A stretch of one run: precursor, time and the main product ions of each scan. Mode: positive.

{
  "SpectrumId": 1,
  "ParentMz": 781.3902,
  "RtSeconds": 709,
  "x": [143.1189, 270.1852, 295.1212, 295.1727, 313.1702, 314.1875, 355.1943, 373.1974, 374.1963, 391.2161, 392.2149, 502.2663, 541.9348, 647.1824],
  "y": [5, 5, 4, 6, 10, 5, 7, 100, 18, 54, 15, 7, 6, 5]
}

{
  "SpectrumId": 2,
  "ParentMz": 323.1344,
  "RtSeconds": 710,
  "x": [79.0547, 81.0670, 83.0484, 83.0855, 97.0213, 107.0819, 119.0812, 136.0866, 145.0940, 149.0934, 163.0714, 163.1116, 171.1203, 173.1099, 183.0573, 267.2025],
  "y": [6, 7, 100, 10, 8, 10, 6, 14, 8, 8, 8, 6, 9, 7, 5, 5]
}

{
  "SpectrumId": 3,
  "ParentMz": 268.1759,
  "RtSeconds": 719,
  "x": [79.0522, 81.0723, 85.0647, 86.0654, 93.0718, 95.0844, 111.0436, 112.0491, 121.1007, 132.0913, 149.0952, 150.1145, 167.1114, 168.1115],
  "y": [10, 5, 100, 6, 7, 5, 50, 6, 17, 5, 21, 6, 25, 7]
}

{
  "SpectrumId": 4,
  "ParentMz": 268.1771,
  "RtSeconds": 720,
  "x": [79.0526, 81.0706, 85.0655, 93.0685, 107.0529, 107.0842, 109.0725, 109.0969, 111.0431, 111.0873, 112.0502, 117.0727, 121.1013, 123.0932, 131.0774, 133.0984, 149.0971, 167.1055],
  "y": [8, 9, 100, 19, 6, 12, 5, 5, 57, 5, 9, 5, 20, 6, 6, 5, 19, 45]
}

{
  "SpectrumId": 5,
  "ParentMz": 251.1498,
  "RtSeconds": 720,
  "x": [57.0695, 67.0549, 69.0697, 77.0388, 79.0546, 81.0720, 83.0533, 85.0639, 91.0569, 93.0686, 94.0721, 95.0901, 97.0696, 105.0705, 107.0815, 108.0933, 111.0431, 121.1002, 123.0810, 125.0610, 131.0804, 134.1014, 137.0950, 149.0950, 150.0954, 151.0750, 167.1033],
  "y": [9, 11, 4, 4, 17, 7, 7, 100, 5, 36, 7, 11, 10, 10, 19, 6, 63, 24, 15, 5, 9, 6, 8, 20, 4, 7, 21]
}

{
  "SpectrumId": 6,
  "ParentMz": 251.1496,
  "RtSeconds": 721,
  "x": [57.0695, 67.0531, 73.0251, 79.0546, 83.0518, 85.0643, 86.0680, 91.0526, 93.0691, 95.0863, 101.0555, 105.0692, 107.0500, 107.0866, 109.0641, 111.0429, 119.1395, 121.0641, 121.1025, 122.1066, 123.0789, 125.0575, 125.0991, 131.0807, 149.0937, 151.0725, 167.1078, 175.0261],
  "y": [10, 16, 7, 18, 5, 100, 10, 9, 47, 8, 7, 27, 11, 20, 9, 71, 7, 15, 20, 7, 6, 7, 6, 12, 34, 7, 21, 6]
}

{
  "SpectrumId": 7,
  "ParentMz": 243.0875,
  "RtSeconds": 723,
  "x": [77.0388, 79.0603, 81.0313, 83.0550, 91.0538, 95.0096, 97.0263, 103.0560, 104.9288, 105.0701, 106.0739, 107.0711, 117.0687, 129.0736, 133.0663, 134.0719, 147.0788, 154.0804, 155.0851, 169.0655, 169.0976, 172.0828, 173.0921, 183.0843, 184.1028, 187.1140, 197.1072, 225.0867],
  "y": [4, 7, 6, 4, 11, 8, 7, 5, 6, 100, 5, 5, 5, 13, 44, 6, 10, 8, 12, 5, 8, 5, 4, 5, 5, 8, 5, 6]
}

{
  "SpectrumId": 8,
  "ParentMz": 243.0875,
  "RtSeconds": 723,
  "x": [77.0396, 79.0529, 81.0647, 91.0520, 97.0642, 105.0706, 107.0830, 115.0527, 117.0698, 119.0828, 123.0456, 129.0692, 133.0648, 141.0713, 145.0656, 146.0706, 147.0773, 154.0803, 155.0865, 169.0867, 172.0858, 179.0854, 182.0697, 183.0813, 185.0754, 197.0976, 199.1092, 201.0851],
  "y": [5, 9, 7, 4, 6, 100, 5, 5, 8, 6, 11, 9, 53, 4, 6, 8, 10, 8, 7, 7, 5, 5, 11, 4, 6, 9, 4, 6]
}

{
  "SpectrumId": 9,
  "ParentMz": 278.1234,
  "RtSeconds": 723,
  "x": [81.0323, 81.0659, 91.0547, 97.0280, 105.0705, 109.0653, 123.0438, 123.0782, 133.0640, 137.0615, 145.0672, 146.0712, 147.0820, 151.0762, 157.0634, 169.0999, 173.1003, 175.0761, 182.0740, 183.0767, 185.0689, 197.0943, 199.0734, 201.0866, 203.0725, 215.1059, 225.0900, 243.0955],
  "y": [35, 12, 15, 12, 32, 27, 25, 15, 74, 10, 12, 66, 24, 100, 8, 20, 15, 22, 10, 10, 11, 23, 9, 19, 8, 17, 9, 15]
}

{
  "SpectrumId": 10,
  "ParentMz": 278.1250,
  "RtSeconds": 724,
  "x": [69.0326, 79.0558, 81.0334, 81.0688, 97.0286, 105.0708, 109.0645, 123.0450, 129.0711, 131.0845, 133.0639, 134.0680, 146.0724, 147.0800, 151.0750, 152.0779, 155.0847, 159.0820, 163.0367, 169.1052, 173.0960, 175.0746, 185.0573, 197.0931, 201.0882, 203.0679, 215.1053, 243.1010],
  "y": [9, 8, 29, 14, 9, 46, 21, 15, 10, 8, 67, 10, 67, 27, 100, 10, 7, 10, 8, 15, 13, 32, 9, 11, 16, 16, 11, 15]
}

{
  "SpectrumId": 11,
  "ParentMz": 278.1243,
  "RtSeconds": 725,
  "x": [81.0321, 81.0687, 91.0538, 105.0690, 109.0662, 113.0212, 119.0839, 123.0445, 123.0791, 131.0875, 133.0641, 134.0714, 145.0961, 146.0718, 147.0800, 151.0754, 152.0803, 159.0796, 169.1009, 173.0951, 175.0747, 183.0807, 193.0879, 197.0991, 201.0870, 203.0708, 215.1087, 243.0992],
  "y": [13, 14, 13, 31, 15, 8, 10, 23, 8, 9, 80, 9, 8, 60, 17, 100, 10, 11, 16, 13, 31, 8, 12, 19, 11, 13, 10, 10]
}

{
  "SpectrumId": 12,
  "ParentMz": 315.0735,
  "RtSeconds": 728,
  "x": [95.0815, 143.0399, 147.0839, 147.1214, 151.1137, 159.1182, 161.1346, 272.0646, 273.0687, 299.7505, 300.0624, 301.0707],
  "y": [7, 6, 9, 7, 7, 8, 6, 11, 7, 6, 100, 19]
}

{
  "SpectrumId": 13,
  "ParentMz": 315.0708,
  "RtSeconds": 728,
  "x": [161.1296, 272.0657, 300.0634, 300.1697, 301.0621],
  "y": [5, 12, 100, 8, 22]
}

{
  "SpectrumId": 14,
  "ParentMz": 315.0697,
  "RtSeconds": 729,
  "x": [135.0697, 167.0159, 199.1084, 231.1056, 269.2201, 272.0689, 299.9677, 300.0633, 301.0615],
  "y": [3, 3, 4, 3, 3, 11, 3, 100, 19]
}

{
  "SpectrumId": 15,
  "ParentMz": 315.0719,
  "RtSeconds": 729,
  "x": [95.0830, 109.1037, 129.0843, 155.0530, 167.0655, 183.0795, 272.0649, 297.2112, 300.0625, 301.0678, 302.0700],
  "y": [4, 3, 2, 2, 2, 4, 10, 3, 100, 12, 4]
}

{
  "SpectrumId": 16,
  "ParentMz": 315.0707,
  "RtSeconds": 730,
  "x": [81.0741, 145.1019, 207.1292, 272.0703, 299.7777, 300.0631, 300.1633, 301.0637, 302.0720],
  "y": [3, 3, 3, 8, 3, 100, 4, 16, 4]
}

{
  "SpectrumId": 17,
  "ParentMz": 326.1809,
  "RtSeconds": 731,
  "x": [57.0700, 85.0642, 86.0655, 91.0542, 93.0715, 109.0227, 119.0863, 123.0456, 137.0898, 147.0798, 147.1366, 149.0584, 151.1107, 165.0904, 166.0927, 176.0792, 189.1087, 231.1392, 271.0867],
  "y": [5, 95, 13, 11, 9, 7, 30, 10, 4, 30, 6, 6, 14, 100, 10, 5, 5, 11, 5]
}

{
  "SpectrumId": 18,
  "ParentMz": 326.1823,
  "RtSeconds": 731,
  "x": [84.0584, 85.0647, 86.0685, 91.0550, 93.0692, 105.0685, 119.0871, 120.0900, 121.0654, 121.0960, 147.0788, 149.0650, 151.1136, 165.0912, 166.0934, 167.0663, 203.1455, 249.1538],
  "y": [4, 100, 8, 11, 6, 4, 34, 4, 5, 7, 23, 8, 14, 84, 14, 4, 5, 6]
}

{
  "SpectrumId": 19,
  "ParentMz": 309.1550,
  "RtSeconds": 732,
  "x": [53.0600, 57.0740, 58.0785, 79.0513, 85.0647, 91.0563, 93.0723, 94.0706, 105.0709, 107.0841, 109.1065, 118.0783, 119.0849, 120.0928, 121.1022, 129.0719, 131.0875, 133.0601, 147.0803, 148.0840, 149.0647, 151.1101, 151.1524, 152.1127, 165.0899, 166.0906, 167.0835, 183.1149],
  "y": [3, 5, 5, 6, 100, 10, 15, 4, 3, 4, 4, 3, 59, 6, 5, 5, 3, 4, 32, 6, 7, 18, 4, 3, 84, 3, 3, 3]
}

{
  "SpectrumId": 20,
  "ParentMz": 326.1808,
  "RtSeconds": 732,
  "x": [85.0643, 86.0669, 91.0536, 91.0968, 93.0709, 105.0688, 119.0859, 121.0661, 123.0566, 133.0973, 147.0801, 149.0628, 149.1138, 151.1107, 152.1125, 156.1312, 165.0921, 166.0969, 167.0954, 177.0462, 203.1430, 228.0681, 231.1356, 233.1811, 249.1479, 249.2003, 292.1945],
  "y": [100, 3, 10, 3, 11, 5, 30, 3, 3, 2, 29, 8, 2, 14, 2, 3, 87, 12, 3, 3, 6, 3, 3, 2, 7, 2, 2]
}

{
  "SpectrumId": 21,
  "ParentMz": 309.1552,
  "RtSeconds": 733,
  "x": [73.0275, 79.0542, 81.0677, 83.0513, 85.0652, 86.0675, 91.0551, 93.0694, 95.0126, 95.0484, 105.0696, 109.1035, 119.0837, 120.0862, 121.1044, 123.0372, 129.0690, 137.1024, 147.0799, 147.1336, 148.0842, 149.0608, 151.1099, 151.1460, 152.1156, 165.0917, 166.0924, 249.1443],
  "y": [3, 3, 4, 3, 100, 5, 13, 9, 3, 4, 7, 3, 66, 8, 5, 5, 5, 4, 30, 3, 4, 10, 27, 3, 7, 71, 9, 5]
}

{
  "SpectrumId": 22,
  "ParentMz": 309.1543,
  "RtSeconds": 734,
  "x": [73.0275, 79.0582, 81.0677, 85.0646, 86.0653, 91.0527, 93.0711, 95.0481, 99.0372, 103.0565, 105.0692, 109.0615, 117.0710, 119.0857, 120.0894, 121.0641, 121.1005, 129.0713, 137.0977, 147.0811, 148.0824, 149.0611, 151.1098, 161.0940, 165.0900, 166.0932, 231.1370, 249.1436],
  "y": [3, 3, 10, 100, 5, 13, 12, 4, 3, 3, 7, 5, 3, 58, 13, 6, 6, 6, 5, 38, 4, 7, 42, 3, 80, 9, 5, 3]
}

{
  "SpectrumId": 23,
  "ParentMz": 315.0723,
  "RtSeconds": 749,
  "x": [85.0599, 107.0879, 119.0850, 121.1014, 135.1176, 230.0398, 272.0702, 286.0270, 300.0615, 301.0635],
  "y": [7, 5, 8, 5, 6, 5, 6, 5, 100, 18]
}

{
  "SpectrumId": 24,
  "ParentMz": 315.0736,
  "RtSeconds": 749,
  "x": [85.0628, 99.0432, 109.0988, 119.0851, 159.0732, 213.1214, 272.0704, 285.0405, 299.0496, 300.0617, 301.0700],
  "y": [7, 5, 4, 8, 4, 5, 7, 6, 7, 100, 22]
}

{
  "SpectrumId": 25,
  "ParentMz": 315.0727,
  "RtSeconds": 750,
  "x": [93.0673, 97.1131, 105.0874, 119.0843, 173.0973, 183.1326, 201.1858, 257.0513, 269.1975, 285.0410, 300.0618, 301.0757],
  "y": [6, 4, 4, 7, 5, 4, 4, 6, 7, 5, 100, 13]
}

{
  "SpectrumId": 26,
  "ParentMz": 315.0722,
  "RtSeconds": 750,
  "x": [69.0703, 159.1165, 172.0847, 177.1690, 187.0786, 197.0925, 197.1751, 258.0907, 285.0239, 299.0529, 300.0599, 301.0621, 302.0699],
  "y": [7, 6, 5, 6, 4, 4, 4, 6, 9, 11, 100, 21, 6]
}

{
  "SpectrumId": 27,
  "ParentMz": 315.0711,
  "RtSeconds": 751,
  "x": [95.0861, 128.0717, 145.0706, 173.0915, 199.1839, 224.1535, 285.0366, 286.0648, 299.0488, 300.0608, 301.0662],
  "y": [5, 4, 5, 4, 5, 5, 10, 4, 7, 100, 16]
}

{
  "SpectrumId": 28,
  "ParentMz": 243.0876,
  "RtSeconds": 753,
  "x": [69.0339, 79.0555, 91.0526, 95.0103, 105.0689, 117.0631, 123.0434, 128.0585, 129.0739, 131.0840, 133.0649, 141.0662, 144.0839, 146.0752, 147.0804, 154.0789, 157.0687, 169.1040, 171.0746, 172.0861, 173.0987, 181.0950, 182.0787, 197.1079, 201.0885, 201.1844, 210.0575, 227.0455],
  "y": [7, 14, 8, 8, 100, 7, 10, 10, 7, 9, 46, 9, 8, 6, 13, 15, 6, 7, 6, 7, 7, 6, 8, 15, 6, 6, 7, 6]
}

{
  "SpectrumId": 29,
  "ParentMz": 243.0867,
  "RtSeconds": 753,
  "x": [69.0352, 79.0536, 81.0714, 91.0514, 105.0684, 106.0783, 119.0858, 123.0435, 129.0746, 131.0476, 133.0654, 134.0721, 141.0697, 145.0640, 146.0704, 147.0832, 153.0737, 154.0764, 155.0857, 157.0669, 158.0723, 169.1024, 170.1001, 173.0628, 182.0704, 183.0797, 185.0564, 197.1019],
  "y": [5, 11, 5, 6, 100, 7, 5, 7, 8, 5, 50, 6, 12, 5, 13, 8, 5, 12, 12, 7, 5, 10, 5, 5, 10, 6, 5, 9]
}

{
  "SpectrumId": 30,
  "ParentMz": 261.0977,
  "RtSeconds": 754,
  "x": [79.0535, 81.0319, 81.0697, 91.0544, 105.0697, 107.0485, 109.0638, 117.0688, 119.0857, 123.0440, 129.0700, 131.0851, 133.0654, 143.0850, 145.1007, 147.0798, 151.0751, 154.0764, 155.0844, 157.0645, 159.0797, 169.0998, 171.0806, 173.0962, 175.0756, 183.0796, 185.0585, 203.0696],
  "y": [65, 36, 40, 47, 77, 39, 46, 28, 35, 31, 53, 29, 59, 31, 47, 67, 100, 29, 35, 45, 46, 40, 30, 53, 55, 35, 49, 46]
}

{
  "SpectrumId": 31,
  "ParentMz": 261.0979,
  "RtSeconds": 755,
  "x": [79.0538, 81.0330, 81.0694, 91.0537, 105.0704, 107.0489, 109.0650, 111.0446, 119.0848, 123.0430, 129.0700, 133.0646, 145.0658, 145.0992, 146.0715, 147.0791, 151.0751, 155.0848, 157.0639, 159.0804, 169.1008, 171.0804, 173.0957, 175.0757, 183.0789, 185.0595, 201.0903, 203.0701],
  "y": [50, 44, 45, 52, 97, 50, 52, 28, 31, 37, 49, 72, 30, 38, 28, 66, 100, 42, 49, 40, 31, 32, 56, 58, 28, 52, 32, 36]
}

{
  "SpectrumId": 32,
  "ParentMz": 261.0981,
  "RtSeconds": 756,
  "x": [79.0541, 81.0331, 81.0700, 91.0547, 105.0698, 107.0498, 109.0652, 119.0846, 123.0444, 129.0700, 131.0856, 133.0656, 145.0998, 147.0800, 151.0753, 155.0850, 157.0652, 158.0711, 159.0803, 169.1008, 171.0809, 173.0962, 175.0770, 183.0801, 185.0590, 197.0952, 201.0901, 203.0706],
  "y": [51, 29, 42, 46, 91, 55, 53, 34, 30, 43, 36, 67, 50, 65, 100, 40, 44, 29, 41, 36, 34, 50, 54, 31, 39, 30, 28, 35]
}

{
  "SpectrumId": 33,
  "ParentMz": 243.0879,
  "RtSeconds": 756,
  "x": [79.0548, 81.0331, 81.0695, 91.0558, 105.0698, 106.0730, 111.0436, 115.0534, 117.0693, 119.0859, 123.0441, 129.0712, 133.0650, 134.0679, 141.0688, 146.0711, 147.0817, 154.0745, 155.0833, 157.0657, 169.1015, 171.0779, 173.0949, 179.0829, 182.0757, 183.0797, 197.0984, 201.0859],
  "y": [10, 7, 6, 10, 100, 11, 8, 6, 6, 7, 7, 9, 55, 6, 9, 14, 7, 14, 15, 6, 12, 6, 6, 7, 11, 8, 10, 8]
}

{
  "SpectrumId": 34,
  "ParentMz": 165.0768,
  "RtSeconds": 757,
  "x": [65.0374, 67.0532, 77.0380, 78.0475, 79.0532, 80.0590, 81.0367, 81.0679, 91.0541, 92.0580, 93.0705, 95.0115, 103.0533, 104.0614, 105.0646, 115.0520, 117.0697, 118.0735, 119.0843, 120.0555, 120.0894, 132.0579, 147.0831],
  "y": [6, 5, 10, 3, 11, 3, 2, 2, 100, 7, 9, 5, 12, 13, 5, 6, 20, 2, 34, 2, 3, 5, 4]
}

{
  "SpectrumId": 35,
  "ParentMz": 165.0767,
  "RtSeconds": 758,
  "x": [65.0378, 77.0375, 79.0525, 80.0621, 81.0704, 91.0539, 92.0604, 93.0682, 94.0813, 95.0160, 95.0456, 103.0538, 104.0621, 105.0696, 117.0716, 118.0741, 119.0845, 120.0870, 129.0680, 131.0593, 132.0564, 147.0823],
  "y": [4, 13, 11, 3, 3, 100, 3, 7, 2, 3, 3, 17, 8, 4, 17, 2, 19, 4, 3, 2, 3, 5]
}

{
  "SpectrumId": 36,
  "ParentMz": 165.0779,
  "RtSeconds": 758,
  "x": [65.0359, 67.0574, 71.0576, 77.0379, 78.0433, 79.0543, 81.0719, 91.0541, 92.0585, 93.0694, 95.0140, 103.0547, 104.0607, 105.0386, 105.0690, 106.0794, 115.0513, 117.0704, 119.0862, 120.0909, 131.0569, 147.0822, 152.0831],
  "y": [7, 3, 4, 18, 8, 12, 4, 100, 8, 16, 7, 11, 19, 5, 5, 3, 6, 32, 39, 5, 4, 7, 3]
}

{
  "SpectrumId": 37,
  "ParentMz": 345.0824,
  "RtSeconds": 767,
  "x": [169.0101, 189.1061, 235.1874, 253.0473, 281.0390, 284.0621, 287.0538, 312.0619, 313.0678, 315.0613, 329.0677, 330.0739, 331.0746],
  "y": [11, 8, 8, 8, 41, 15, 55, 75, 10, 31, 54, 100, 38]
}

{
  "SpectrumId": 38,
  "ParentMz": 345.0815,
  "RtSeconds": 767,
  "x": [149.0635, 175.1288, 222.0095, 243.0925, 253.0459, 275.1378, 281.0467, 282.0385, 284.0662, 285.0859, 287.0490, 293.1439, 299.0417, 300.0561, 311.0553, 312.0627, 312.1832, 313.0648, 315.0475, 316.0454, 329.0634, 329.1821, 330.0740, 331.0760],
  "y": [7, 6, 7, 6, 6, 6, 38, 11, 10, 6, 38, 5, 5, 7, 9, 99, 6, 11, 30, 16, 59, 7, 100, 25]
}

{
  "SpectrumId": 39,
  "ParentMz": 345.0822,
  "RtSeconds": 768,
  "x": [95.0837, 164.0834, 169.0083, 253.0510, 254.0485, 256.0746, 281.0453, 282.0510, 284.0725, 287.0598, 288.0584, 300.0653, 301.0630, 311.0576, 312.0624, 313.0712, 315.0459, 316.0492, 317.0573, 329.0667, 330.0714, 331.0734],
  "y": [4, 4, 5, 5, 4, 5, 40, 4, 10, 48, 12, 4, 4, 8, 73, 21, 34, 9, 4, 53, 100, 30]
}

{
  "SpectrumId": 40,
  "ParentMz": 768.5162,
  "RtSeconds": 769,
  "x": [253.9053, 376.2589, 377.2669, 393.2855, 394.2867, 395.2788, 574.1491, 733.2343],
  "y": [2, 100, 18, 56, 17, 2, 3, 2]
}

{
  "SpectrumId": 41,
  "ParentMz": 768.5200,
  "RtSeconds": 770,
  "x": [323.8488, 376.2578, 377.2612, 393.2835, 393.4691, 394.2866, 395.2740, 751.5052],
  "y": [2, 100, 22, 88, 3, 22, 5, 2]
}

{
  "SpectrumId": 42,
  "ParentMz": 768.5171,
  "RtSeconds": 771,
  "x": [213.8700, 376.2573, 377.2599, 378.2477, 393.2872, 393.4404, 394.2845, 394.3890, 395.2687, 509.4608],
  "y": [2, 100, 22, 5, 65, 3, 23, 3, 4, 3]
}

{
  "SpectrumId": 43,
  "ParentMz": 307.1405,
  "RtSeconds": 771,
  "x": [79.0536, 81.0347, 83.0486, 84.0500, 91.0537, 93.0688, 95.0122, 95.0889, 96.0137, 97.0230, 99.0435, 119.0847, 120.0891, 121.0632, 129.0668, 133.0978, 137.1009, 138.1013, 147.0787, 148.0778, 149.0615, 151.0793, 165.0918, 166.0934, 167.0714, 183.1106, 193.0948, 196.0979],
  "y": [3, 4, 50, 5, 4, 3, 100, 4, 4, 3, 32, 23, 6, 3, 3, 6, 2, 2, 19, 2, 11, 4, 27, 4, 10, 8, 5, 2]
}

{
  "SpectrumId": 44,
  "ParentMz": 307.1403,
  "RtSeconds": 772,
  "x": [71.0523, 81.0337, 81.0700, 83.0492, 91.0544, 95.0127, 96.0142, 99.0432, 100.0472, 119.0858, 121.0663, 131.0572, 133.1024, 135.0869, 143.0919, 147.0810, 148.0801, 149.0622, 150.0663, 151.0768, 165.0910, 166.0909, 167.0708, 168.0897, 183.1189, 193.1079, 211.1095, 229.1223],
  "y": [2, 3, 2, 43, 3, 100, 9, 24, 3, 32, 3, 2, 6, 2, 2, 14, 3, 6, 2, 3, 22, 2, 7, 4, 4, 2, 4, 2]
}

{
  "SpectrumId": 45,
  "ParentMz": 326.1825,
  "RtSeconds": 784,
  "x": [81.0684, 82.0733, 85.0645, 91.0540, 105.0681, 113.0196, 119.0856, 120.0898, 129.0722, 131.0898, 133.0583, 137.1283, 143.0870, 145.1021, 147.0790, 148.0822, 149.0578, 151.1137, 152.1194, 165.0966, 171.1163, 175.0768, 185.1343, 189.1263, 203.1433, 231.1378, 232.1409, 249.1510],
  "y": [15, 8, 100, 9, 10, 7, 58, 8, 8, 10, 7, 16, 13, 8, 68, 8, 7, 11, 6, 8, 6, 9, 14, 8, 21, 31, 6, 16]
}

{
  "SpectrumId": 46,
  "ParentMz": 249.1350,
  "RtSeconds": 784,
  "x": [67.0510, 81.0704, 83.0480, 85.0652, 91.0521, 93.0693, 105.0692, 107.0836, 109.0624, 119.0848, 120.0901, 128.0627, 129.0717, 131.0555, 131.0915, 132.0590, 143.0851, 145.0662, 146.0761, 147.0806, 149.0637, 151.1082, 157.1025, 161.0940, 171.1196, 175.0711, 203.1405, 231.1319],
  "y": [8, 10, 36, 19, 24, 25, 28, 9, 11, 100, 11, 17, 22, 8, 11, 7, 34, 8, 7, 54, 8, 19, 10, 11, 11, 8, 16, 7]
}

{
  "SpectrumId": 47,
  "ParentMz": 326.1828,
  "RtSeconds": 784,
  "x": [57.0718, 81.0697, 85.0635, 91.0536, 105.0689, 111.0414, 119.0867, 120.0864, 129.0690, 131.0877, 135.0767, 137.0964, 137.1374, 143.0883, 147.0833, 148.0868, 149.0648, 151.1155, 165.0948, 165.1221, 171.1165, 175.0777, 185.1360, 189.0814, 189.1274, 203.1452, 231.1365, 249.1469],
  "y": [9, 23, 82, 11, 16, 9, 71, 9, 13, 11, 12, 8, 14, 17, 100, 10, 17, 10, 11, 8, 11, 10, 12, 9, 9, 28, 30, 32]
}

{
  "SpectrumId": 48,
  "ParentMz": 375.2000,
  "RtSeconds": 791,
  "x": [57.0784, 67.0497, 83.0480, 84.0494, 95.0487, 97.0682, 119.0882, 121.0629, 135.0759, 163.0761, 191.1379, 192.1516, 201.1275, 202.1364, 203.1396, 209.1201, 213.1233, 219.1314, 292.1970, 293.2025, 297.1866, 302.1880, 303.1847, 315.1966, 315.2479, 358.2495],
  "y": [17, 17, 78, 20, 100, 16, 16, 17, 16, 21, 35, 24, 59, 18, 30, 16, 35, 21, 38, 17, 19, 35, 16, 40, 28, 29]
}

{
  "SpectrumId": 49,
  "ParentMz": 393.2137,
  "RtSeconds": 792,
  "x": [67.0533, 83.0486, 95.0476, 96.0508, 113.0561, 113.0981, 119.0844, 123.1175, 133.1010, 141.0596, 173.1416, 175.1486, 191.1425, 193.1550, 201.1259, 202.1277, 203.1397, 211.1232, 215.1375, 219.1380, 220.1449, 237.1452, 251.1706, 255.1589, 297.1676, 315.1967, 376.2622, 377.2726],
  "y": [7, 12, 23, 9, 7, 7, 9, 7, 21, 10, 9, 26, 39, 6, 25, 9, 9, 8, 5, 33, 6, 6, 8, 8, 27, 10, 100, 29]
}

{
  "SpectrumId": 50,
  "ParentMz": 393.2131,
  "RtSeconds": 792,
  "x": [83.0547, 95.0502, 95.0844, 97.0598, 119.0852, 123.1151, 133.0984, 173.1311, 175.1463, 191.1439, 192.1450, 201.1254, 202.1350, 203.1467, 209.1487, 219.1369, 220.1427, 237.1462, 245.1820, 247.1358, 251.1679, 252.1669, 255.1563, 297.1741, 298.1769, 315.1977, 376.2601, 377.2602],
  "y": [7, 40, 14, 6, 15, 11, 39, 7, 15, 55, 16, 44, 8, 7, 11, 49, 7, 8, 7, 7, 15, 8, 13, 39, 8, 20, 100, 31]
}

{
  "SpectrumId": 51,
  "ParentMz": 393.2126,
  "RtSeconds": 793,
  "x": [67.0526, 83.0491, 95.0484, 113.0934, 119.0859, 125.0955, 133.1008, 134.1068, 163.1088, 173.1301, 175.1468, 191.1409, 192.1425, 201.1270, 203.1408, 209.1503, 219.1379, 220.1405, 231.1446, 237.1440, 251.1635, 255.1574, 269.1943, 297.1677, 298.1697, 315.1948, 376.2581, 377.2603],
  "y": [12, 8, 58, 9, 18, 7, 25, 9, 8, 18, 44, 66, 22, 88, 16, 19, 63, 14, 8, 11, 24, 23, 11, 66, 10, 14, 100, 33]
}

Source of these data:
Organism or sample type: Eremophila punicea
Instrument: micrOTOF-Q II
Sample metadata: setting: eremean; phylogenetic clade: h10; material: leaf extract
Study: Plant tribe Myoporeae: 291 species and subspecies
